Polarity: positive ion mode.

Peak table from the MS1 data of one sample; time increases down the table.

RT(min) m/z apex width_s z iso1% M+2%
14.42 144.989 1.6e1 3 - - -
14.42 468.275 1.3e1 4 - - -
14.43 1023.485 9.1e0 5 - - -
14.43 604.591 9.1e0 4 - - -
14.43 478.443 8.1e0 4 - - -
14.43 485.293 3.5e1 8 - - -
14.44 243.884 4.1e1 4 - - -
14.44 483.286 3.9e1 7 - - -
14.44 618.610 1.1e1 4 - - -
14.46 302.984 4.4e1 17 - - -
14.46 291.617 2.2e1 11 - - -
14.46 524.527 6.1e0 6 - - -
14.47 271.096 3.6e1 13 - - -
14.47 141.987 3.6e1 5 - - -
14.47 639.128 2.6e1 11 - - -
14.47 300.987 1.0e1 5 - - -
14.48 243.892 4.3e1 7 - - -
14.48 338.338 1.4e1 4 - - -
14.48 417.237 1.2e1 5 - - -
14.48 101.970 6.1e0 5 - - -
14.49 1022.473 1.0e1 4 - - -
14.49 590.568 9.1e0 8 - - -
14.49 540.444 7.1e0 3 - - -
14.49 633.459 7.1e0 5 - - -
14.49 580.215 1.6e1 10 - - -
14.49 101.510 1.2e1 7 - - -
14.50 450.261 7.1e0 4 - - -
14.51 290.612 2.6e1 10 - - -
14.51 156.999 9.1e0 4 - - -
14.53 542.211 2.5e1 10 - - -
14.53 511.239 1.0e1 3 - - -
14.53 508.487 9.1e0 4 - - -
14.54 543.201 2.7e1 4 - - -
14.54 101.507 1.0e1 7 - - -
14.54 492.451 8.1e0 3 - - -
14.54 291.119 7.1e0 4 - - -
14.54 687.142 1.4e1 6 - - -
14.54 510.493 9.1e0 5 - - -
14.54 137.972 7.1e0 6 - - -
14.56 141.983 4.4e1 8 - - -
14.56 223.993 2.8e1 6 - - -
14.56 468.271 1.5e1 4 - - -
14.56 114.018 1.3e1 3 - - -
14.56 1025.490 9.1e0 5 - - -
14.57 302.979 3.4e1 4 - - -
14.57 100.013 2.0e1 36 - - -
14.57 554.552 1.1e1 4 - - -
14.57 272.109 8.1e0 4 - - -
14.57 318.574 8.1e0 5 - - -
14.58 140.995 4.2e1 11 - - -
14.58 485.289 3.1e1 2 - - -
14.58 337.283 1.6e1 4 - - -
14.58 682.168 1.2e1 3 - - -
14.58 321.195 1.0e1 3 - - -
14.59 314.285 4.3e1 9 - - -
14.59 967.558 2.1e1 19 1 45 -
14.59 117.964 1.4e1 3 - - -
14.59 338.349 1.2e1 8 - - -
14.59 545.199 9.1e0 13 - - -
14.60 101.071 2.4e1 4 - - -
14.60 606.609 1.7e1 4 - - -
14.60 158.965 1.7e1 4 - - -
14.61 564.560 1.2e1 6 - - -
14.61 272.103 9.1e0 6 - - -
14.61 518.461 6.2e0 7 - - -
14.62 312.268 1.9e1 4 - - -
14.62 610.632 7.1e0 2 - - -
14.63 186.984 3.0e1 13 - - -
14.63 552.542 9.5e0 5 - - -
14.64 659.293 5.3e1 6 - - -
14.64 682.358 3.4e1 5 - - -
14.64 223.996 2.4e1 6 - - -
14.64 389.143 2.3e1 5 - - -
14.64 668.358 1.7e1 6 - - -
14.64 548.519 1.1e1 6 - - -
14.64 256.922 9.1e0 4 - - -
14.65 721.374 2.0e1 3 - - -
14.65 604.586 1.0e1 3 - - -
14.65 659.300 5.3e1 5 - - -
14.65 467.275 5.1e1 4 - - -
14.65 302.984 3.6e1 5 - - -
14.66 724.406 1.7e1 5 - - -
14.66 337.278 1.5e1 4 - - -
14.68 102.127 1.5e1 10 - - -
14.69 140.995 4.4e1 5 - - -
14.69 507.270 4.2e1 3 - - -
14.69 483.273 3.3e1 4 - - -
14.69 290.615 2.6e1 7 - - -
14.69 291.617 2.0e1 5 - - -
14.69 566.562 1.1e1 7 - - -
14.70 245.885 3.0e1 5 - - -
14.71 145.959 2.1e1 9 - - -
14.71 524.522 9.1e0 4 - - -
14.71 503.245 7.1e0 5 - - -
14.71 144.986 1.8e1 7 - - -
14.71 568.597 1.0e1 4 - - -
14.71 608.606 9.7e0 3 - - -
14.71 486.304 9.1e0 4 - - -
14.72 271.096 2.7e1 3 - - -
14.72 552.562 1.7e1 4 - - -
14.72 110.016 1.5e1 6 - - -
14.72 156.988 1.0e1 4 - - -
14.74 540.199 3.0e1 15 - - -
14.74 578.556 1.4e1 4 - - -
14.74 536.177 1.2e1 3 - - -
14.74 580.570 1.0e1 4 - - -
14.74 114.015 8.1e0 5 - - -
14.75 538.529 1.3e1 3 - - -
14.75 545.403 1.2e1 4 - - -
14.75 271.607 9.1e0 4 - - -
14.75 544.209 8.1e0 4 - - -
14.76 449.260 3.4e1 4 - - -
14.76 354.338 2.6e1 5 - - -
14.77 967.565 1.4e1 4 - - -
14.77 530.482 1.1e1 5 - - -
14.77 114.010 6.1e0 4 - - -
14.78 454.400 8.1e0 4 - - -
14.79 284.922 3.9e1 4 - - -
14.79 142.990 2.1e1 16 - - -
14.79 638.330 9.1e0 2 - - -
14.79 589.425 8.1e0 7 - - -
14.80 507.278 4.0e1 5 - - -
14.80 687.140 2.1e1 8 - - -
14.80 165.990 1.9e1 7 - - -
14.80 494.488 1.1e1 3 - - -
14.80 518.480 1.0e1 4 - - -
14.80 596.619 8.1e0 5 - - -
14.81 271.101 3.4e1 7 - - -
14.81 352.181 2.1e1 5 - - -
14.81 454.224 8.1e0 3 - - -
14.81 549.535 6.4e0 4 - - -
14.82 223.992 3.4e1 6 - - -
14.82 304.983 1.5e1 6 - - -
14.83 314.280 3.8e1 11 - - -
14.83 546.501 7.9e0 4 - - -
14.84 270.606 1.4e1 5 - - -
14.84 650.646 9.1e0 5 - - -
14.85 433.238 9.1e0 5 - - -
14.85 563.537 7.1e0 5 - - -
14.86 271.597 9.2e0 5 - - -
14.87 244.894 1.5e1 4 - - -
14.87 144.983 2.3e1 6 - - -
14.87 113.969 1.4e1 7 - - -
14.87 113.517 8.1e0 7 - - -
14.87 538.217 6.1e0 3 - - -
14.88 449.265 2.7e1 4 - - -
14.88 506.268 1.9e1 4 - - -
14.88 594.612 1.7e1 7 - - -
14.88 138.975 1.3e1 5 - - -
14.88 646.630 1.0e1 5 - - -
14.88 498.515 9.1e0 4 - - -
14.88 614.562 7.1e0 4 - - -
14.89 524.548 1.4e1 3 - - -
14.89 482.478 1.3e1 5 - - -
14.90 715.210 1.0e1 6 - - -
14.91 580.221 1.4e1 4 - - -
14.91 117.961 1.2e1 6 - - -
14.91 574.547 1.1e1 3 - - -
14.91 182.198 9.1e0 2 - - -
14.92 223.995 3.1e1 4 - - -
14.92 522.499 1.7e1 5 - - -
14.92 494.815 1.4e1 4 - - -
14.92 224.992 1.0e1 3 - - -
14.92 497.489 8.9e0 5 - - -
14.93 674.666 1.3e1 3 - - -
14.93 554.584 1.2e1 4 - - -
14.93 664.665 7.7e0 3 - - -
14.93 508.493 2.1e1 8 - - -
14.93 534.505 1.6e1 3 - - -
14.93 539.535 1.1e1 6 - - -
14.94 656.610 8.1e0 4 - - -
14.94 1023.455 7.1e0 4 - - -
14.95 399.402 1.3e1 6 - - -
14.95 376.319 1.2e1 3 - - -
14.95 215.895 1.0e1 4 - - -
14.95 577.573 9.1e0 4 - - -
14.96 520.490 1.9e1 4 - - -
14.96 355.338 1.5e1 3 - - -
14.96 635.650 1.3e1 4 - - -
14.96 483.271 1.3e1 4 - - -
14.96 537.199 1.1e1 5 - - -
14.97 336.335 3.9e1 7 - - -
14.97 543.202 2.1e1 4 - - -
14.97 453.785 1.9e1 3 - - -
14.97 395.378 8.1e0 5 - - -
14.98 578.572 2.1e1 7 - - -
14.98 506.262 1.7e1 3 - - -
14.98 618.597 1.2e1 6 - - -
14.98 684.640 7.5e0 3 - - -
14.98 548.533 2.0e1 7 - - -
14.98 354.935 9.7e0 5 - - -
14.99 354.342 5.1e1 7 - - -
14.99 580.577 1.9e1 5 - - -
14.99 225.002 1.0e1 4 - - -
14.99 700.674 9.1e0 4 - - -
15.00 637.327 1.7e1 4 - - -
15.00 506.475 1.6e1 3 - - -
15.00 588.552 1.1e1 3 - - -
15.00 540.458 9.1e0 5 - - -
15.00 468.452 7.1e0 4 - - -
15.01 554.569 1.6e1 6 - - -
15.01 604.567 1.4e1 5 - - -
15.01 102.132 1.3e1 5 - - -
15.02 302.983 2.6e1 7 - - -
15.02 536.521 2.1e1 4 - - -
15.02 644.627 1.4e1 3 - - -
15.02 103.956 1.2e1 3 - - -
15.02 678.703 7.5e0 5 - - -
15.03 165.995 3.0e1 3 - - -
15.03 314.277 2.4e1 3 - - -
15.03 283.282 1.5e1 5 - - -
15.04 338.348 2.2e1 6 - - -
15.04 313.901 1.6e1 5 - - -
15.04 595.615 1.5e1 4 - - -
15.04 682.167 1.4e1 4 - - -
15.04 497.481 1.3e1 6 - - -
15.04 687.144 1.3e1 6 - - -
15.04 149.023 1.2e1 3 - - -
15.04 636.650 1.2e1 4 - - -
15.04 652.661 1.2e1 3 - - -
15.04 284.918 5.0e1 10 - - -
15.04 449.266 2.1e1 4 - - -
15.04 522.514 1.9e1 5 - - -
15.04 504.470 9.9e0 4 - - -
15.04 479.443 6.4e0 5 - - -
15.05 505.252 4.6e1 6 - - -
15.05 144.983 3.7e1 6 - - -
15.05 543.210 2.1e1 5 - - -
15.05 650.653 1.3e1 5 - - -
15.05 611.628 1.1e1 2 - - -
15.07 145.960 4.2e1 4 - - -
15.07 592.596 2.3e1 5 - - -
15.07 241.888 2.1e1 4 - - -
15.07 526.552 1.4e1 4 - - -
15.08 101.510 3.9e1 8 - - -
15.08 113.964 1.8e1 5 - - -
15.08 285.912 1.3e1 5 - - -
15.08 604.593 1.3e1 4 - - -
15.08 124.966 1.2e1 2 - - -
15.08 153.961 1.1e1 4 - - -
15.08 537.551 9.1e0 4 - - -
15.09 245.887 4.9e1 3 - - -
15.09 314.285 3.0e1 6 - - -
15.09 538.529 1.6e1 3 - - -
15.09 138.982 2.8e1 6 - - -
15.09 522.506 2.0e1 4 - - -
15.09 182.198 1.1e1 4 - - -
15.09 468.284 8.1e0 5 - - -
15.10 594.582 2.2e1 6 - - -
15.10 102.508 1.3e1 18 - - -
15.10 101.965 1.3e1 6 - - -
15.10 577.574 8.1e0 5 - - -
15.11 100.015 5.2e1 5 - - -
15.11 137.969 1.8e1 6 - - -
15.11 466.454 1.4e1 9 - - -
15.11 125.974 1.1e1 4 - - -
15.11 647.651 7.1e0 3 - - -
15.12 453.800 2.3e1 5 - - -
15.12 548.520 2.1e1 5 - - -
15.13 506.471 1.6e1 6 - - -
15.13 178.995 1.5e1 3 - - -
15.14 144.985 4.4e1 5 - - -
15.14 110.020 2.9e1 19 - - -
15.14 536.526 2.3e1 6 - - -
15.14 543.200 2.2e1 10 - - -
15.14 540.557 1.9e1 7 - - -
15.15 591.577 1.2e1 3 - - -
15.15 519.471 1.2e1 5 - - -
15.15 165.995 4.4e1 9 - - -
15.15 568.585 2.2e1 8 - - -
15.15 620.623 2.0e1 5 - - -
15.15 590.578 1.7e1 7 - - -
15.15 313.907 1.7e1 7 - - -
15.15 518.472 1.1e1 6 - - -
15.16 520.479 1.9e1 4 - - -
15.16 137.966 1.3e1 10 - - -
15.16 247.883 1.1e1 4 - - -
15.16 644.611 1.0e1 6 - - -
15.17 245.890 4.8e1 3 - - -
15.17 256.921 3.0e1 6 - - -
15.17 114.020 2.8e1 10 - - -
15.17 539.197 2.2e1 5 - - -
15.17 595.599 1.1e1 5 - - -
15.17 639.656 1.1e1 4 - - -
15.18 145.958 4.8e1 9 - - -
15.18 648.648 2.4e1 9 - - -
15.18 117.963 2.4e1 16 - - -
15.18 588.559 1.1e1 4 - - -
15.18 646.606 1.0e1 4 - - -
15.19 541.215 5.0e1 5 - - -
15.19 144.988 4.8e1 4 - - -
15.19 101.012 3.7e1 14 - - -
15.19 537.523 1.2e1 6 - - -
15.19 182.192 1.1e1 5 - - -
15.20 284.914 4.9e1 11 - - -
15.20 634.626 2.4e1 8 - - -
15.20 658.645 1.0e1 3 - - -
15.20 113.969 2.5e1 6 - - -
15.20 156.996 2.0e1 4 - - -
15.21 100.963 2.8e1 8 - - -
15.21 580.590 2.4e1 5 - - -
15.21 574.545 1.6e1 11 - - -
15.21 124.966 1.4e1 17 - - -
15.22 256.917 2.6e1 3 - - -
15.22 447.256 2.3e1 7 - - -
15.22 167.990 1.4e1 11 - - -
15.23 589.240 3.9e1 6 - - -
15.23 138.979 2.7e1 5 - - -
15.24 138.984 3.3e1 6 - - -
15.24 314.280 3.0e1 6 - - -
15.24 590.560 2.3e1 10 - - -
15.24 508.473 2.0e1 5 - - -
15.24 621.620 1.7e1 5 - - -
15.24 109.521 8.1e0 4 - - -
15.25 101.509 4.0e1 17 - - -
15.25 534.517 2.4e1 5 - - -
15.25 562.525 2.2e1 3 - - -
15.25 618.580 1.8e1 4 - - -
15.26 245.888 4.2e1 8 - - -
15.26 578.572 3.0e1 7 - - -
15.26 566.587 2.8e1 4 - - -
15.26 241.891 2.7e1 5 - - -
15.26 512.516 2.3e1 4 - - -
15.26 467.280 1.8e1 8 - - -
15.26 124.966 1.4e1 17 - - -
15.26 539.194 1.3e1 4 - - -
15.26 630.595 1.3e1 5 - - -
15.26 544.498 1.1e1 6 - - -
15.27 165.994 3.8e1 15 - - -
15.27 538.529 3.1e1 8 - - -
15.27 453.791 2.7e1 5 - - -
15.27 595.591 2.1e1 3 - - -
15.27 546.515 1.7e1 6 - - -
15.27 518.488 1.3e1 5 - - -
15.28 552.550 3.2e1 8 - - -
15.28 142.996 3.1e1 4 - - -
15.28 567.571 1.8e1 7 - - -
15.28 638.680 1.4e1 7 - - -
15.28 561.520 9.1e0 2 - - -
15.28 499.504 8.1e0 7 - - -
15.29 592.277 4.2e1 4 - - -
15.29 508.279 2.5e1 7 - - -
15.29 620.612 1.9e1 9 - - -
15.29 494.804 1.8e1 4 - - -
15.29 511.503 1.5e1 4 - - -
15.29 185.991 1.1e1 11 - - -
15.30 602.573 2.1e1 7 - - -
15.30 371.109 2.1e1 4 - - -
15.30 183.966 1.4e1 4 - - -
15.30 577.545 1.4e1 4 - - -
15.30 538.210 1.0e1 6 - - -
15.31 632.616 2.2e1 6 - - -
15.31 568.580 1.9e1 3 - - -
15.31 523.520 1.6e1 6 - - -
15.31 579.560 1.5e1 8 - - -
15.31 541.562 9.9e0 5 - - -
15.31 540.551 2.2e1 3 - - -
15.31 482.472 1.5e1 5 - - -
15.32 606.610 2.5e1 10 - - -
15.32 110.017 1.9e1 4 - - -
15.32 595.625 1.9e1 5 - - -
15.32 100.958 1.8e1 5 - - -
15.32 575.520 1.2e1 4 - - -
15.32 427.316 1.2e1 4 - - -
15.33 223.994 5.0e1 11 - - -
15.33 604.589 3.0e1 4 - - -
15.33 105.958 9.1e0 6 - - -
15.34 145.961 3.9e1 4 - - -
15.34 142.991 3.9e1 21 - - -
15.34 632.628 2.2e1 7 - - -
15.34 580.222 1.6e1 4 - - -
15.34 285.920 1.5e1 4 - - -
15.35 101.012 3.5e1 13 - - -
15.35 286.913 2.5e1 7 - - -
15.35 927.249 2.0e1 4 - - -
15.35 688.675 1.1e1 7 - - -
15.36 115.968 4.8e1 15 - - -
15.36 302.911 1.8e1 5 - - -
15.36 560.533 1.8e1 3 - - -
15.36 156.998 1.5e1 4 - - -
15.36 153.131 8.8e0 4 - - -
15.36 592.591 2.6e1 7 - - -
15.36 648.655 2.1e1 4 - - -
15.36 496.486 1.9e1 7 - - -
15.36 589.570 1.5e1 3 - - -
15.37 512.523 2.9e1 8 - - -
15.37 110.021 2.0e1 6 - - -
15.37 579.578 1.9e1 7 - - -
15.37 652.693 1.7e1 4 - - -
15.37 494.470 1.3e1 3 - - -
15.37 603.564 1.1e1 7 - - -
15.37 575.550 1.0e1 3 - - -
15.38 186.986 4.4e1 5 - - -
15.38 620.623 2.3e1 3 - - -
15.38 137.970 1.7e1 5 - - -
15.38 928.261 1.1e1 4 - - -
15.38 125.970 8.1e0 5 - - -
15.38 112.641 6.1e0 4 - - -
15.39 524.518 3.1e1 7 - - -
15.39 624.648 2.1e1 7 - - -
